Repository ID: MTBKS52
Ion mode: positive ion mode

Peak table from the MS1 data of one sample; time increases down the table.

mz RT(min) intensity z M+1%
121.131 4.21 5.1e0 - -
145.929 4.22 7.1e0 - -
757.215 4.23 1.6e1 - -
610.261 4.24 2.8e1 - -
110.018 4.24 1.3e1 - -
112.962 4.24 9.1e0 - -
111.521 4.24 5.1e0 - -
107.070 4.24 4.1e0 - -
112.021 4.26 1.2e1 - -
601.791 4.26 6.1e0 - -
449.116 4.27 3.1e1 - -
633.120 4.27 1.8e1 - -
341.142 4.27 1.6e1 - -
531.054 4.27 1.1e1 - -
201.011 4.28 8.1e0 - -
650.081 4.29 4.1e1 - -
529.039 4.29 2.2e1 - -
646.091 4.29 1.5e1 - -
738.083 4.29 1.4e1 - -
649.572 4.29 8.5e0 - -
158.001 4.31 1.6e1 - -
128.957 4.33 3.0e1 - -
130.971 4.33 2.9e1 - -
155.003 4.33 2.6e1 - -
112.019 4.35 1.5e1 - -
142.967 4.35 8.6e0 - -
114.972 4.35 7.9e0 - -
102.097 4.35 2.3e1 - -
117.960 4.35 7.0e0 - -
102.010 4.36 4.1e0 - -
143.963 4.38 6.2e0 - -
105.038 4.39 2.4e1 - -
111.986 4.39 9.1e0 - -
449.110 4.39 7.1e0 - -
771.205 4.40 2.6e1 - -
756.179 4.40 1.9e1 - -
665.086 4.40 1.5e1 - -
156.967 4.40 6.9e0 - -
841.123 4.41 3.0e1 - -
373.253 4.42 1.3e1 - -
835.192 4.42 8.1e0 - -
627.619 4.43 1.8e1 - -
802.181 4.43 1.1e1 - -
130.970 4.45 2.4e1 - -
159.974 4.46 7.1e0 - -
112.017 4.48 1.4e1 - -
112.960 4.48 6.1e0 - -
128.953 4.49 2.6e1 - -
737.066 4.49 2.0e1 - -
236.950 4.49 5.1e0 - -
139.023 4.49 4.1e0 - -
169.981 4.52 1.3e1 - -
102.014 4.52 5.1e0 - -
803.243 4.52 4.4e0 - -
185.987 4.52 1.4e1 - -
158.012 4.52 1.1e1 - -
579.167 4.53 2.3e1 - -
100.016 4.53 4.1e0 - -
547.308 4.53 4.1e0 - -
110.019 4.54 1.1e1 - -
564.352 4.56 1.6e1 - -
102.095 4.57 2.3e1 - -
130.006 4.57 5.5e0 - -
100.512 4.58 1.0e1 - -
117.935 4.58 5.1e0 - -
102.030 4.58 4.1e0 - -
140.956 4.58 4.1e0 - -
155.008 4.59 2.4e1 - -
788.215 4.59 1.6e1 - -
107.074 4.59 7.1e0 - -
112.517 4.60 4.1e0 - -
461.767 4.61 1.1e1 - -
159.970 4.61 7.5e0 - -
111.524 4.61 5.1e0 - -
130.968 4.63 3.4e1 - -
347.173 4.63 2.3e1 - -
554.223 4.63 1.2e1 - -
669.165 4.63 3.9e1 - -
581.155 4.63 1.8e1 - -
626.197 4.63 1.3e1 - -
100.515 4.63 7.1e0 - -
312.123 4.64 2.0e1 - -
137.064 4.65 2.5e1 - -
155.003 4.65 2.4e1 - -
369.126 4.65 1.8e1 - -
142.961 4.66 7.1e0 - -
111.522 4.66 5.1e0 - -
158.004 4.67 1.4e1 - -
145.930 4.68 9.1e0 - -
112.020 4.68 1.7e1 - -
115.964 4.68 9.1e0 - -
545.197 4.69 9.1e0 - -
114.974 4.69 7.5e0 - -
110.019 4.70 1.3e1 - -
263.094 4.71 2.1e1 - -
607.201 4.72 4.8e0 - -
565.154 4.74 5.1e0 - -
437.981 4.74 1.4e1 - -
102.128 4.74 3.0e0 - -
114.969 4.75 7.0e0 - -
169.973 4.76 7.1e0 - -
757.182 4.76 5.1e0 - -
100.512 4.77 9.1e0 - -
112.968 4.77 9.1e0 - -
322.072 4.78 1.0e1 - -
112.025 4.79 8.9e0 - -
102.091 4.79 2.6e1 - -
110.023 4.81 1.7e1 - -
171.992 4.81 9.1e0 - -
207.075 4.82 2.0e1 - -
149.963 4.82 5.3e0 - -
595.174 4.83 3.4e1 - -
169.981 4.84 7.1e0 - -
143.966 4.84 4.1e0 - -
849.232 4.85 8.1e0 - -
823.197 4.85 3.5e1 - -
787.236 4.85 6.1e0 - -
805.211 4.86 3.8e1 - -
794.175 4.86 3.1e1 - -
809.163 4.86 1.9e1 - -
798.155 4.86 1.8e1 - -
1565.360 4.86 1.1e1 - -
1594.348 4.87 3.2e1 - -
130.973 4.87 2.9e1 - -
826.120 4.87 2.6e1 - -
413.066 4.87 2.3e1 - -
333.094 4.87 1.6e1 - -
112.960 4.87 9.1e0 - -
155.982 4.87 4.1e0 - -
648.070 4.88 3.0e1 - -
1595.327 4.88 2.9e1 - -
827.153 4.88 1.5e1 - -
182.983 4.88 1.3e1 - -
102.094 4.89 2.1e1 - -
595.161 4.90 2.8e1 - -
625.181 4.90 1.6e1 - -
775.890 4.90 1.4e1 - -
786.238 4.91 5.1e0 - -
112.017 4.93 1.5e1 - -
625.205 4.93 1.3e1 - -
175.148 4.94 1.9e1 - -
517.146 4.94 9.1e0 - -
111.021 4.95 4.4e1 - -
110.019 4.95 1.6e1 - -
433.078 4.96 8.2e0 - -
171.148 4.96 5.1e0 - -
567.178 4.96 2.5e1 - -
258.888 4.96 5.1e0 - -
128.956 4.97 3.8e1 - -
273.172 4.97 2.0e1 - -
114.973 4.97 9.8e0 - -
142.964 4.97 8.7e0 - -
671.188 4.98 4.3e1 - -
355.117 4.98 1.4e1 - -
112.967 4.98 8.6e0 - -
130.970 4.99 3.2e1 - -
102.015 5.01 7.5e0 - -
112.020 5.02 2.5e1 - -
189.095 5.02 1.7e1 - -
111.983 5.02 1.6e1 - -
115.968 5.03 1.6e1 - -
569.819 5.04 2.0e1 - -
128.952 5.05 3.4e1 - -
610.196 5.05 1.4e1 - -
111.987 5.05 9.1e0 - -
655.181 5.06 2.6e1 - -
201.016 5.06 1.7e1 - -
159.969 5.06 9.6e0 - -
100.510 5.07 7.1e0 - -
185.994 5.07 1.2e1 - -
155.005 5.08 2.4e1 - -
128.955 5.09 3.7e1 - -
182.987 5.10 1.4e1 - -
114.973 5.12 1.2e1 - -
594.266 5.12 1.7e1 - -
787.202 5.13 2.0e1 1 69
177.052 5.13 6.1e0 - -
102.034 5.13 5.1e0 - -
117.942 5.15 5.1e0 - -
129.044 5.15 5.1e0 - -
552.274 5.17 8.1e0 - -
149.030 5.18 4.3e0 - -
110.023 5.19 1.2e1 - -
115.964 5.22 9.9e0 - -
102.094 5.23 3.0e1 - -
105.034 5.23 1.6e1 - -
354.099 5.23 2.6e1 - -
123.042 5.23 9.4e0 - -
201.009 5.25 1.9e1 - -
100.512 5.26 1.2e1 - -
149.026 5.27 1.1e1 - -
137.988 5.27 7.1e0 - -
110.019 5.28 1.3e1 - -
114.969 5.28 7.1e0 - -
354.099 5.29 2.6e1 - -
758.213 5.29 1.3e1 - -
652.116 5.29 5.1e0 - -
592.053 5.29 4.3e1 - -
201.016 5.29 2.0e1 - -
793.621 5.29 6.1e0 - -
525.133 5.30 3.4e1 - -
159.977 5.30 7.1e0 - -
330.069 5.30 7.1e0 - -
507.114 5.32 4.3e1 - -
130.968 5.32 3.4e1 - -
541.119 5.32 1.3e1 - -
115.961 5.33 6.1e0 - -
351.078 5.34 1.1e1 - -
111.989 5.35 1.8e1 - -
142.963 5.35 8.2e0 - -
185.993 5.36 1.1e1 - -
114.977 5.37 7.1e0 - -
201.012 5.38 2.3e1 - -
155.003 5.39 3.1e1 - -
836.253 5.39 7.7e0 - -
112.021 5.40 1.7e1 - -
520.242 5.41 1.8e1 - -
158.010 5.41 1.4e1 - -
149.029 5.42 9.1e0 - -
241.891 5.42 7.1e0 - -
111.517 5.42 4.1e0 - -
588.133 5.42 4.1e0 - -
185.990 5.43 1.4e1 - -
128.955 5.45 4.2e1 - -
130.009 5.45 5.1e0 - -
741.191 5.45 5.1e0 - -
659.196 5.46 2.8e1 - -
154.999 5.46 2.3e1 - -
169.985 5.46 8.1e0 - -
117.940 5.46 4.9e0 - -
185.981 5.47 1.2e1 - -
115.970 5.48 1.6e1 - -
114.977 5.48 9.5e0 - -
186.961 5.49 2.7e1 - -
112.015 5.49 2.3e1 - -
113.018 5.49 4.1e0 - -
746.187 5.51 2.0e1 - -
625.186 5.51 5.1e0 - -
671.206 5.52 1.8e1 - -
754.260 5.53 3.9e1 - -
102.095 5.53 2.6e1 - -
691.222 5.53 2.4e1 - -
158.007 5.53 1.4e1 - -
963.276 5.53 1.0e1 - -
801.232 5.55 1.9e1 - -
117.936 5.55 8.3e0 - -
127.038 5.55 5.1e0 - -
742.120 5.55 5.1e0 - -
835.263 5.56 1.4e1 - -
100.510 5.56 1.2e1 - -
107.071 5.56 7.1e0 - -
143.965 5.57 9.1e0 - -
869.271 5.57 4.1e0 - -
236.163 5.59 7.1e0 - -
158.005 5.60 1.6e1 - -
169.981 5.61 1.2e1 - -
107.075 5.61 4.1e0 - -
110.022 5.62 1.8e1 - -
153.024 5.62 5.5e0 - -
720.215 5.64 1.9e1 - -
149.948 5.64 6.2e0 - -
117.937 5.66 5.1e0 - -
186.960 5.67 2.5e1 - -
115.969 5.67 1.1e1 - -
130.970 5.67 4.4e1 - -
100.512 5.67 8.6e0 - -
117.962 5.68 6.1e0 - -
567.165 5.69 3.4e1 - -
149.956 5.69 5.1e0 - -
182.192 5.71 6.1e0 - -
111.986 5.72 2.1e1 - -
771.240 5.72 1.7e1 - -
114.973 5.72 1.3e1 - -
102.095 5.72 2.3e1 - -
169.984 5.72 1.4e1 - -
128.954 5.73 3.4e1 - -
201.011 5.73 2.0e1 - -
742.177 5.73 6.6e0 - -
331.092 5.77 2.0e1 - -
130.011 5.77 7.1e0 - -
236.168 5.77 5.1e0 - -
143.961 5.78 1.5e1 - -
208.950 5.78 4.1e0 - -
155.004 5.79 3.2e1 - -
112.018 5.80 2.4e1 - -
100.509 5.80 1.1e1 - -
558.164 5.82 2.4e1 - -
117.942 5.82 5.1e0 - -
121.128 5.82 4.1e0 - -
102.097 5.83 2.1e1 - -
137.986 5.83 6.1e0 - -
112.519 5.83 4.1e0 - -
115.964 5.83 1.2e1 - -
719.235 5.83 8.1e0 - -
115.986 5.83 4.6e0 - -
227.027 5.85 8.1e0 - -
185.986 5.86 1.4e1 - -
102.092 5.87 1.8e1 - -
201.015 5.88 2.1e1 - -
775.199 5.88 8.1e0 - -
139.038 5.90 2.3e1 - -
121.032 5.90 1.4e1 - -
158.009 5.90 1.3e1 - -
689.209 5.90 9.1e0 - -
186.961 5.91 3.6e1 - -
110.018 5.92 1.8e1 - -
112.958 5.92 6.1e0 - -
142.968 5.93 1.0e1 - -
185.991 5.93 1.0e1 - -
169.978 5.94 1.3e1 - -
139.989 5.97 1.2e1 - -
100.513 5.99 1.2e1 - -
111.985 6.00 1.3e1 - -
100.508 6.00 1.0e1 - -
631.187 6.02 1.2e1 - -
112.017 6.05 2.5e1 - -
112.959 6.05 1.3e1 - -
236.939 6.05 8.1e0 - -
137.987 6.05 7.1e0 - -
111.523 6.05 9.1e0 - -
114.970 6.07 1.0e1 - -
195.915 6.07 6.1e0 - -
139.962 6.08 7.1e0 - -
111.982 6.10 1.5e1 - -
691.210 6.10 6.1e0 - -
117.933 6.10 4.1e0 - -
102.017 6.11 1.0e1 - -
100.509 6.11 9.1e0 - -
143.958 6.11 6.7e0 - -
179.074 6.11 5.1e0 - -
982.841 6.11 4.1e0 - -
690.217 6.13 2.1e1 - -
139.991 6.13 1.1e1 - -
102.011 6.13 4.9e0 - -
155.001 6.15 2.6e1 - -
159.974 6.15 7.6e0 - -
144.986 6.16 4.1e0 - -
171.992 6.16 8.1e0 - -
780.233 6.16 5.1e0 - -
149.024 6.16 5.1e0 - -
201.012 6.17 2.1e1 - -
110.022 6.17 1.7e1 - -
158.003 6.18 1.7e1 - -
1463.657 6.18 8.1e0 - -
169.981 6.19 1.2e1 - -
110.522 6.19 4.1e0 - -
130.973 6.20 4.4e1 - -
102.095 6.20 2.5e1 - -
557.165 6.20 1.8e1 - -
111.988 6.21 1.5e1 - -
823.325 6.21 6.1e0 - -
201.015 6.22 2.1e1 - -
659.205 6.22 6.1e0 - -
117.937 6.22 5.1e0 - -
128.955 6.22 3.9e1 - -
100.511 6.22 1.3e1 - -
182.987 6.23 2.1e1 - -
143.038 6.24 5.1e0 - -
110.025 6.25 1.5e1 - -
241.883 6.26 9.4e0 - -
689.192 6.27 1.6e1 - -
431.128 6.29 1.7e1 - -
159.976 6.29 1.1e1 - -
197.159 6.29 1.0e1 - -
151.965 6.29 6.1e0 - -
430.133 6.30 3.8e1 - -
114.976 6.30 1.2e1 - -
399.216 6.30 1.1e1 - -
715.290 6.30 8.1e0 - -
714.286 6.30 8.1e0 - -
156.967 6.30 6.9e0 - -
202.007 6.30 4.7e0 - -
155.004 6.31 3.3e1 - -
614.170 6.31 4.1e0 - -
179.144 6.32 1.4e1 - -
145.927 6.32 8.1e0 - -
303.883 6.32 7.1e0 - -
130.970 6.33 4.2e1 - -
186.962 6.33 3.0e1 - -
481.321 6.33 1.5e1 - -
112.959 6.34 1.0e1 - -
111.528 6.34 5.2e0 - -
185.988 6.35 1.8e1 - -
143.000 6.35 4.1e0 - -
111.517 6.37 4.1e0 - -
801.235 6.38 2.7e1 - -
169.980 6.38 1.6e1 - -
556.153 6.38 1.4e1 - -
117.963 6.38 9.1e0 - -
159.968 6.38 1.1e1 - -
873.190 6.39 3.0e1 - -
158.005 6.39 1.2e1 - -
201.012 6.40 1.7e1 - -
141.008 6.41 6.1e0 - -
143.961 6.42 6.1e0 - -
177.128 6.43 4.1e0 - -
130.012 6.44 7.1e0 - -
137.995 6.44 4.0e0 - -
169.981 6.45 1.3e1 - -
121.121 6.45 4.1e0 - -
